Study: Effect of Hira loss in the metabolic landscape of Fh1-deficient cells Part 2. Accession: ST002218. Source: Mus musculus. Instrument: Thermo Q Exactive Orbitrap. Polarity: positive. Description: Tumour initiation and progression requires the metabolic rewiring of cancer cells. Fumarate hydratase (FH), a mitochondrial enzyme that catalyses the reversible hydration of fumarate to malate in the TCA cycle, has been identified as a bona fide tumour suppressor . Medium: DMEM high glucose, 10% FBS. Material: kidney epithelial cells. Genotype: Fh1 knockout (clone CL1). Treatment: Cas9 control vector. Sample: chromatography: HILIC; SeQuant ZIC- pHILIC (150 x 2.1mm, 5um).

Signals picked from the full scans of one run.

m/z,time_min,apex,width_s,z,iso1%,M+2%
147.044,7.68,5.3e6,13,-,-,-
137.079,7.68,2.9e6,6,-,-,-
146.117,7.83,2.6e7,13,1,8,-
102.128,7.87,1.7e6,5,-,-,-
167.048,7.96,1.7e6,20,1,6,4
102.128,7.98,2.2e6,13,1,9,-
338.050,8.23,3.2e6,35,-,-,-
444.057,8.23,2.9e6,40,-,-,-
448.051,8.23,2.2e6,39,-,-,-
336.053,8.23,1.7e6,39,-,-,-
709.072,8.25,8.0e6,40,1,11,-
499.057,8.25,3.8e6,39,-,-,-
707.075,8.25,1.9e6,40,-,-,-
713.066,8.27,1.9e7,38,1,11,80
711.069,8.27,1.6e7,38,1,13,-
717.060,8.27,8.9e6,38,1,8,43
446.054,8.27,3.4e6,39,-,-,-
497.060,8.27,3.0e6,41,-,-,-
501.054,8.27,3.0e6,38,-,-,-
340.047,8.27,2.8e6,35,-,-,-
552.060,8.27,1.8e6,26,-,-,-
553.058,8.27,1.7e6,21,-,-,-
716.061,8.27,1.6e6,34,-,-,-
554.057,8.29,1.5e6,28,1,49,44
205.068,8.40,7.6e6,6,1,7,-
171.113,8.44,8.4e6,10,-,-,-
423.183,8.46,1.5e6,63,-,-,-
166.053,8.48,3.2e6,13,1,7,5
175.108,8.50,8.2e6,15,1,7,2
171.113,8.52,9.3e6,5,-,-,-
117.066,8.54,1.5e7,18,1,4,1
171.113,8.83,1.1e7,19,-,-,-
188.103,8.94,1.6e7,19,1,8,24
104.071,8.94,8.3e6,28,1,5,-
171.113,8.98,1.2e7,9,-,-,-
275.135,9.06,3.4e6,16,1,11,-
445.165,9.09,3.5e6,27,1,16,9
234.077,9.15,3.0e7,30,1,7,5
74.060,9.15,7.0e6,5,-,-,-
83.060,9.15,2.6e6,5,-,-,-
250.051,9.15,2.2e6,35,-,-,-
120.070,9.21,1.6e6,14,1,9,101
212.095,9.23,2.0e8,41,1,9,-
171.113,9.23,1.7e7,15,1,9,-
194.084,9.23,9.6e6,70,1,8,5
161.092,9.23,1.5e6,14,1,4,-
102.055,9.25,4.1e7,14,1,4,1
74.060,9.25,1.5e7,6,1,4,-
121.069,9.25,1.0e7,14,1,2,-
83.060,9.25,2.8e6,6,-,-,-
203.052,9.25,1.7e6,17,1,11,-
120.065,9.27,2.3e8,14,1,0,1
214.091,9.29,8.3e6,49,1,8,-
146.165,9.29,1.7e6,66,-,-,-
212.084,9.29,1.5e6,27,-,-,-
214.099,9.29,1.5e6,27,1,12,-
74.060,9.35,8.3e6,7,-,-,-
83.060,9.35,2.7e6,9,-,-,-
106.086,9.40,1.9e6,17,-,-,-
280.092,9.42,9.6e6,10,1,10,-
126.022,9.42,1.8e6,4,-,-,-
349.117,9.44,5.5e7,15,1,12,4
156.077,9.44,3.5e6,6,-,-,-
147.076,9.46,1.6e6,15,-,-,-
83.060,9.48,2.5e6,5,1,9,-
132.066,9.50,2.8e7,6,1,5,1
104.071,9.52,4.7e6,11,-,-,-
133.074,9.58,6.1e6,9,-,-,-
132.077,9.60,8.9e8,6,-,-,-
126.022,9.60,1.2e8,12,1,3,4
251.037,9.60,6.7e6,10,-,-,-
167.048,9.60,5.2e6,12,-,-,-
132.091,9.64,2.9e6,6,-,-,-
90.055,9.66,4.5e7,7,-,-,-
132.068,9.66,3.7e6,10,-,-,-
215.070,9.66,2.7e6,10,-,-,-
156.077,9.69,4.1e7,10,-,-,-
132.083,9.69,4.1e6,15,-,-,-
132.035,9.69,3.2e6,12,-,-,-
132.092,9.69,2.3e6,15,-,-,-
132.059,9.69,1.8e6,14,-,-,-
90.055,9.71,5.1e7,14,1,3,-
132.072,9.71,9.3e6,11,-,-,-
343.164,9.71,5.5e6,25,1,16,-
132.061,9.71,4.2e6,14,-,-,-
83.060,9.71,3.2e6,32,-,-,-
132.095,9.71,2.9e6,7,-,-,-
258.067,9.71,1.6e6,26,-,-,-
133.074,9.73,1.4e7,14,1,4,-
263.146,9.73,6.1e6,11,1,10,-
114.066,9.73,4.3e6,19,-,-,-
132.077,9.75,1.4e9,12,1,4,-
133.080,9.75,6.0e7,9,1,2,-
389.179,9.75,2.6e7,12,1,12,2
258.110,9.77,8.6e8,25,1,9,1
102.128,9.77,2.1e6,50,-,-,-
104.107,9.79,7.5e6,25,1,5,-
259.107,9.79,3.0e6,26,-,-,-
184.073,9.79,1.9e6,34,-,-,-
79.021,9.79,1.8e6,60,-,-,-
515.213,9.81,2.7e7,10,1,18,4
258.099,9.81,4.5e6,22,-,-,-
132.036,9.81,2.4e6,9,-,-,-
132.119,9.85,2.0e6,20,-,-,-
537.195,9.85,1.9e6,10,-,-,-
284.107,9.85,1.7e6,22,-,-,-
469.198,9.87,4.9e6,16,1,20,-
110.071,9.89,6.8e6,21,-,-,-
129.066,9.91,1.8e7,11,1,6,-
280.092,9.91,6.0e6,18,1,11,-
110.071,10.00,9.0e6,14,1,6,-
156.077,10.02,6.5e7,21,-,-,-
120.066,10.02,2.6e6,5,-,-,-
110.027,10.04,1.1e7,13,1,3,5
367.164,10.06,3.4e6,19,1,15,5
157.080,10.08,4.3e6,25,1,9,-
120.066,10.08,2.6e6,9,1,6,-
190.107,10.08,1.8e6,23,1,11,-
171.113,10.10,9.3e6,25,1,9,-
104.071,10.10,5.8e6,13,1,4,-
234.077,10.10,4.7e6,20,1,8,-
239.139,10.10,2.0e6,23,1,16,-
84.044,10.17,3.4e6,4,-,-,-
101.071,10.19,3.6e6,5,-,-,-
84.044,10.23,1.6e7,5,-,-,-
170.058,10.23,4.2e6,16,-,-,-
293.145,10.25,2.2e6,19,1,12,-
147.095,10.25,1.6e6,19,-,-,-
147.081,10.27,5.4e6,6,-,-,-
147.059,10.27,2.1e6,7,-,-,-
147.124,10.27,1.8e6,9,-,-,-
130.036,10.27,1.6e6,9,-,-,-
130.054,10.29,4.3e6,12,-,-,-
358.164,10.31,1.0e7,22,1,15,6
148.073,10.31,7.2e6,15,1,7,-
147.076,10.33,9.5e8,10,1,6,1
130.050,10.33,7.1e8,15,1,6,1
171.076,10.33,3.7e7,11,1,8,-
84.044,10.33,2.2e7,9,1,5,-
101.071,10.33,1.4e7,9,1,5,-
102.055,10.33,3.2e6,11,-,-,-
131.047,10.33,3.0e6,12,-,-,-
83.060,10.33,2.7e6,31,-,-,-
133.061,10.37,2.5e6,5,-,-,-
147.084,10.39,3.8e6,12,-,-,-
130.056,10.39,3.3e6,11,-,-,-
79.021,10.39,1.6e6,25,-,-,-
90.055,10.41,7.2e6,5,-,-,-
169.058,10.43,9.7e6,25,1,6,-
133.061,10.46,4.1e6,9,-,-,-
101.071,10.48,5.5e6,6,-,-,-
90.055,10.50,1.8e7,6,1,4,-
90.055,10.54,1.7e7,8,1,4,-
104.071,10.54,1.1e7,20,1,4,-
102.128,10.54,1.8e6,31,-,-,-
251.069,10.60,1.3e7,13,1,9,5
106.050,10.67,3.7e6,4,-,-,-
110.071,10.67,3.4e6,8,-,-,-
666.131,10.69,6.6e6,10,1,26,6
423.182,10.69,2.4e6,13,1,15,8
296.116,10.69,2.3e6,25,1,13,-
156.077,10.71,2.5e7,9,-,-,-
194.084,10.71,7.0e6,42,1,9,5
212.095,10.73,2.3e8,27,1,7,4
171.113,10.73,8.1e6,31,-,-,-
76.039,10.73,7.5e6,11,1,2,-
348.070,10.73,6.1e6,11,1,10,-
146.165,10.73,3.4e6,72,1,8,-
559.158,10.73,2.8e6,9,1,22,-
102.128,10.73,1.6e6,15,-,-,-
106.050,10.77,2.7e7,11,1,3,1
110.071,10.77,3.3e6,7,-,-,-
88.039,10.77,1.7e6,7,-,-,-
664.115,10.81,1.9e7,12,1,27,-
83.060,10.81,2.7e6,20,-,-,-
361.182,10.81,2.3e6,11,1,16,-
519.179,10.83,1.2e7,20,1,21,8
615.174,10.85,7.3e6,17,1,23,10
332.561,10.85,4.0e6,16,-,-,-
308.091,10.87,3.3e8,16,1,11,4
123.055,10.87,2.3e6,21,-,-,-
102.128,10.87,1.9e6,7,-,-,-
76.039,10.87,1.8e6,7,-,-,-
102.055,10.89,5.3e6,5,-,-,-
179.048,10.89,3.6e6,15,1,7,7
190.107,10.89,2.0e6,44,-,-,-
233.059,10.89,1.6e6,14,1,13,-
216.063,10.93,1.4e7,10,1,7,-
227.114,10.93,1.5e6,11,1,15,-
148.060,10.98,2.2e8,11,1,0,1
149.064,10.98,1.2e7,11,1,1,-
102.055,10.98,8.7e6,10,1,6,-
84.044,10.98,5.9e6,11,1,4,-
104.071,10.98,5.6e6,15,-,-,-
83.060,10.98,2.2e6,17,-,-,-
330.073,11.02,4.3e6,25,1,10,3
176.103,11.04,2.4e6,4,-,-,-
176.103,11.08,4.6e6,7,1,9,-
249.108,11.08,1.5e6,11,1,16,-
491.157,11.10,5.0e6,21,1,16,-
159.076,11.10,3.0e6,10,1,10,-
396.164,11.12,1.7e6,29,-,-,-
184.143,11.16,3.0e6,7,-,-,-
184.002,11.16,2.1e6,5,-,-,-
184.066,11.18,9.1e6,21,-,-,-
184.047,11.18,3.3e6,17,-,-,-
184.100,11.18,2.2e6,16,-,-,-
427.106,11.18,2.0e6,24,-,-,-
578.227,11.20,3.4e6,12,1,24,-
98.984,11.20,2.1e6,12,-,-,-
184.073,11.22,1.6e9,16,1,5,1
367.139,11.22,1.5e8,15,1,10,2
550.205,11.22,8.0e6,9,1,17,-
262.050,11.22,6.6e6,30,-,-,-
185.070,11.22,5.0e6,17,-,-,-
125.000,11.22,4.0e6,16,-,-,-
206.055,11.22,2.9e6,41,-,-,-
184.104,11.27,2.4e6,11,-,-,-
184.040,11.27,2.1e6,7,-,-,-
184.142,11.29,3.4e6,9,-,-,-
120.102,11.29,3.3e6,5,-,-,-
184.007,11.29,2.0e6,14,-,-,-
395.161,11.35,1.1e7,30,-,-,-
184.092,11.35,1.6e6,12,-,-,-
360.150,11.37,4.0e6,21,1,16,-
104.071,11.37,2.8e6,7,-,-,-
428.179,11.39,4.4e6,10,1,17,-
102.128,11.39,2.0e6,11,-,-,-
245.113,11.41,6.7e6,10,1,11,-
343.123,11.41,3.5e6,21,1,16,-
325.113,11.41,2.0e6,20,1,17,-
171.113,11.45,5.9e6,22,-,-,-
365.105,11.47,2.3e6,12,1,10,-
192.032,11.58,1.8e6,11,1,7,-
330.073,11.60,1.5e6,25,-,-,-
98.984,11.62,1.8e6,21,-,-,-
489.114,11.62,1.7e6,10,1,19,-
173.021,11.62,1.6e6,10,-,-,-
171.113,11.64,6.7e6,11,-,-,-
231.097,11.66,4.5e6,11,1,10,-
104.071,11.68,4.1e6,19,-,-,-
156.077,11.68,2.3e6,18,-,-,-
399.144,11.72,2.6e7,19,1,15,4
146.165,11.72,3.6e6,9,-,-,-
234.077,11.75,6.4e6,9,1,8,5
273.119,11.77,9.3e6,6,1,11,-
104.071,11.77,4.4e6,24,1,7,-
156.077,11.77,3.1e6,6,1,7,-
83.060,11.77,1.8e6,74,-,-,-
171.113,11.79,7.5e6,10,1,11,-
147.076,11.79,4.4e6,32,1,5,-
519.179,11.79,2.9e6,16,1,21,10
296.064,11.81,6.1e6,9,1,8,-
130.050,11.81,3.3e6,35,1,6,-
276.119,11.81,2.4e6,9,1,11,-
190.107,11.83,1.8e6,44,-,-,-
213.098,11.87,8.0e6,46,1,10,5
212.043,11.89,8.0e6,10,1,5,-
204.087,11.89,6.2e6,9,1,9,-
625.115,11.89,2.5e6,11,1,19,5
138.055,11.89,2.0e6,8,1,8,-
212.091,11.89,1.5e6,8,-,-,-
608.088,11.91,1.1e7,11,1,20,5
104.107,12.04,1.0e8,5,-,-,-
399.144,12.04,2.9e6,7,-,-,-
104.107,12.10,1.9e8,7,1,0,-
428.036,12.10,7.7e6,21,1,11,2
105.110,12.12,1.1e7,12,1,2,-
204.087,12.12,2.9e6,9,1,11,-
186.076,12.12,1.6e6,7,1,7,-
335.073,12.14,6.3e6,9,1,12,3
98.984,12.18,3.5e6,16,-,-,-
416.860,12.18,2.2e6,25,1,6,-
617.948,12.41,4.1e6,39,-,-,-
617.822,12.41,2.9e6,44,2,53,-
618.198,12.41,2.8e6,39,-,-,-
706.082,12.41,2.1e6,49,-,-,-
706.225,12.41,2.0e6,43,-,-,-
706.368,12.41,1.8e6,42,-,-,-
618.073,12.43,3.6e6,38,-,-,-
265.112,12.43,3.0e6,24,1,13,4
705.939,12.43,1.7e6,40,-,-,-
171.113,12.52,5.4e6,6,-,-,-
191.066,12.56,1.5e6,10,-,-,-
171.113,12.58,5.5e6,8,-,-,-
291.130,12.73,5.3e7,9,1,10,1
584.088,12.73,6.4e6,10,1,18,6
246.108,12.73,2.0e6,6,1,9,-
147.076,12.73,1.8e6,48,1,9,-
171.113,12.75,5.3e6,6,-,-,-
242.642,12.75,4.9e6,10,2,24,-
405.009,12.75,4.1e6,11,1,9,3
422.036,12.75,2.4e6,13,1,11,-
205.155,12.79,1.8e6,14,1,9,-
194.085,12.92,5.3e6,301,1,8,5
212.095,12.94,1.4e8,75,1,7,4
508.003,12.94,2.7e7,15,1,11,3
171.113,12.94,5.3e6,13,-,-,-
290.146,12.98,3.5e6,9,1,12,-
171.113,13.02,5.6e6,5,-,-,-
375.114,13.02,3.8e6,10,1,14,-
136.062,13.04,5.0e6,24,1,6,-
83.060,13.04,1.5e6,212,-,-,-
238.038,13.31,2.8e7,9,1,7,4
613.159,13.35,4.7e6,10,1,26,9
104.071,13.35,3.8e6,173,-,-,-
307.083,13.37,1.5e6,9,2,26,-
203.150,13.42,7.1e6,11,1,9,-
714.559,13.42,1.6e6,37,3,91,-
714.726,13.50,2.1e6,44,-,-,-
263.087,13.52,2.8e6,9,1,9,-
714.809,13.58,1.8e6,44,-,-,-
714.642,13.60,2.1e6,43,-,-,-
502.002,13.73,3.0e6,18,1,11,3
484.976,13.73,1.8e6,18,1,11,-
357.249,13.88,2.0e6,14,1,19,-
189.160,13.94,1.1e7,10,1,9,1
171.113,13.96,5.8e6,16,-,-,-
179.128,13.96,2.9e6,5,2,21,-
171.113,14.07,5.9e6,9,-,-,-
424.102,14.15,1.7e7,8,1,16,3
446.084,14.15,1.6e6,10,1,16,-
137.071,14.19,1.2e8,15,1,0,-
138.074,14.22,8.4e6,14,1,3,-
598.068,14.40,3.0e6,10,1,18,5
161.128,14.49,2.6e6,13,1,8,-
246.181,14.76,7.9e6,13,1,12,-
171.113,14.78,5.3e6,20,-,-,-
171.113,15.10,5.0e6,8,-,-,-
147.113,15.25,4.3e7,11,1,0,-
358.200,15.25,1.8e7,11,1,13,4
130.086,15.27,1.9e7,11,1,7,1
146.165,15.27,7.3e6,15,1,8,-
171.113,15.27,4.9e6,15,-,-,-
148.116,15.27,2.8e6,11,1,2,-
102.128,15.27,2.2e6,335,-,-,-
423.183,15.27,1.7e6,19,1,16,-
171.113,15.46,5.1e6,9,-,-,-
104.071,15.48,2.8e6,27,-,-,-
175.119,15.54,4.6e7,5,-,-,-
175.119,15.65,1.2e8,10,1,6,-
171.113,15.65,5.0e6,9,-,-,-
386.206,15.67,7.9e6,16,1,14,4
176.116,15.67,1.8e6,16,1,8,-
146.165,15.69,6.1e6,15,1,7,-
171.113,15.78,5.1e6,5,-,-,-
189.135,15.88,1.6e6,15,1,7,-
171.113,15.94,5.0e6,10,-,-,-
171.113,16.05,5.1e6,13,-,-,-
171.113,16.26,5.2e6,8,-,-,-
104.071,16.26,2.9e6,120,-,-,-
175.119,16.35,2.2e6,15,-,-,-
171.113,16.37,5.0e6,5,-,-,-
171.113,16.45,5.1e6,33,-,-,-
171.113,17.11,5.5e6,46,-,-,-
234.077,17.54,4.7e6,144,1,8,-
239.139,17.54,2.3e6,325,-,-,-
146.165,17.69,9.6e6,73,-,-,-
129.957,17.79,4.3e6,6,-,-,-
128.948,17.79,2.4e6,16,-,-,-
212.033,17.81,2.0e6,21,-,-,-
229.141,17.83,1.6e6,26,1,19,-
296.918,17.88,2.1e7,17,1,4,-
610.865,17.88,4.6e6,16,1,8,5
358.892,17.88,4.4e6,16,1,6,-
884.794,17.88,4.1e6,14,1,11,-
354.895,17.88,2.0e6,16,-,-,-
853.794,17.88,1.7e6,12,1,23,-
674.838,17.88,1.6e6,14,1,16,-
128.953,17.90,4.5e8,19,1,1,1
234.918,17.90,1.4e8,19,1,2,-
274.910,17.90,9.7e7,16,1,2,2
168.946,17.90,7.1e7,19,-,-,-
318.900,17.90,4.4e7,16,1,4,2
340.882,17.90,4.2e7,16,1,4,2
402.882,17.90,2.5e7,16,1,5,3
380.874,17.90,2.4e7,16,1,4,2
446.846,17.90,1.7e7,15,1,6,3
424.864,17.90,1.7e7,16,1,5,3
486.865,17.90,1.4e7,16,1,6,4
252.928,17.90,1.3e7,19,1,3,-
570.847,17.90,1.1e7,15,1,10,5
486.838,17.90,8.4e6,16,1,8,5
508.847,17.90,8.1e6,15,1,9,4
552.810,17.90,8.0e6,15,1,7,4
654.829,17.90,7.8e6,15,1,10,4
592.829,17.90,6.7e6,14,-,-,-
800.812,17.90,6.5e6,14,1,14,-
676.811,17.90,5.3e6,14,1,11,5
530.829,17.90,5.3e6,15,1,7,-
822.793,17.90,4.6e6,14,1,14,-
614.811,17.90,4.5e6,15,1,8,6
636.793,17.90,3.8e6,14,1,9,-
698.793,17.90,3.6e6,15,1,9,-
658.774,17.90,3.2e6,14,1,8,-
592.802,17.90,3.1e6,14,-,-,-
420.867,17.90,2.7e6,16,-,-,-
685.829,17.90,2.2e6,12,1,5,-
782.775,17.90,2.0e6,15,-,-,-
811.802,17.90,2.0e6,11,1,17,-
